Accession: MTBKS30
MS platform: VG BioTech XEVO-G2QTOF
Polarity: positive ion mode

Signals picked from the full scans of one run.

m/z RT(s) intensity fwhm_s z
135.044 145 2.7e3 4 1
79.053 145 2.5e2 4 -
163.039 145 1.7e4 4 1
234.113 145 4.1e3 4 1
145.028 145 3.8e3 4 1
89.107 145 2.5e3 4 -
117.033 145 2.3e3 4 1
89.038 145 1.3e3 4 1
72.081 145 1.3e3 4 1
98.060 145 1.2e2 3 -
117.038 149 1.5e2 2 -
89.034 150 8.0e1 2 -
164.045 150 1.4e2 2 -
117.030 152 6.4e1 1 -
177.054 161 3.3e3 4 1
265.154 161 2.7e3 4 1
145.028 161 1.7e3 4 -
117.034 161 9.2e2 4 -
89.107 161 4.0e2 4 -
178.056 161 2.9e2 3 -
115.085 161 1.4e2 4 -
325.067 166 3.2e2 2 -
297.069 166 2.3e2 2 -
139.037 166 1.9e2 7 -
175.063 166 1.9e2 6 -
692.199 166 1.5e2 7 -
307.064 166 7.6e1 2 -
296.067 168 4.8e1 6 -
177.054 173 4.0e3 3 -
265.154 173 2.8e3 3 -
145.028 173 2.0e3 3 -
117.033 173 7.6e2 2 -
149.059 173 2.5e2 2 -
89.107 173 8.6e1 3 -
89.035 174 8.4e1 3 -
594.254 180 1.2e3 2 -
79.054 184 1.4e2 2 -
163.038 185 6.4e3 5 1
145.027 185 2.4e3 5 1
135.043 185 2.0e3 5 1
117.033 185 1.5e3 5 1
89.038 185 9.9e2 5 1
146.030 185 1.8e2 5 -
107.049 185 1.7e2 4 -
63.025 187 3.0e1 7 -
145.025 190 3.0e2 2 -
77.038 192 3.3e1 5 -
163.039 204 1.7e3 3 1
117.033 204 5.2e2 3 -
89.038 204 4.0e2 3 -
240.159 207 5.0e3 4 -
140.106 207 2.6e3 4 -
96.080 207 5.6e2 4 -
94.064 207 1.6e2 4 -
112.076 208 1.1e3 4 1
235.180 213 1.5e3 3 -
197.114 213 5.9e1 3 -
93.071 227 3.0e2 2 -
224.164 229 3.7e3 3 1
124.111 229 1.2e3 4 1
91.056 229 4.1e1 4 -
105.067 229 3.8e1 7 -
133.105 230 3.7e1 2 -
145.066 234 1.1e2 5 -
651.212 235 3.2e2 3 -
287.055 248 2.0e4 5 1
449.109 248 5.3e3 5 -
153.019 248 2.6e2 5 -
122.026 266 2.0e2 3 -
463.175 266 7.5e1 3 -
648.212 266 3.2e3 3 1
630.205 266 2.7e2 2 -
509.181 267 4.0e2 3 -
287.051 275 2.0e2 3 -
632.216 280 5.5e3 3 1
493.185 280 5.6e2 3 -
122.027 280 4.9e2 3 -
465.196 280 1.2e2 4 -
445.156 287 8.8e1 7 -
648.213 288 8.5e3 3 1
527.187 288 1.1e3 4 -
122.027 288 9.1e2 3 -
499.194 288 2.3e2 4 -
630.202 288 2.0e2 4 -
509.179 288 1.7e3 5 -
528.201 288 2.8e2 2 -
463.180 288 1.2e2 2 -
482.182 288 9.3e1 6 -
510.173 289 2.1e2 4 -
463.170 289 8.7e1 4 -
631.195 292 1.9e2 5 -
122.027 294 7.8e2 4 -
527.192 294 7.6e2 4 1
491.177 294 1.4e2 5 -
527.210 295 1.3e2 5 -
620.246 299 2.8e2 2 -
622.266 300 9.1e1 2 -
509.166 303 1.1e2 3 -
509.192 303 1.2e2 2 -
607.132 303 9.4e1 5 -
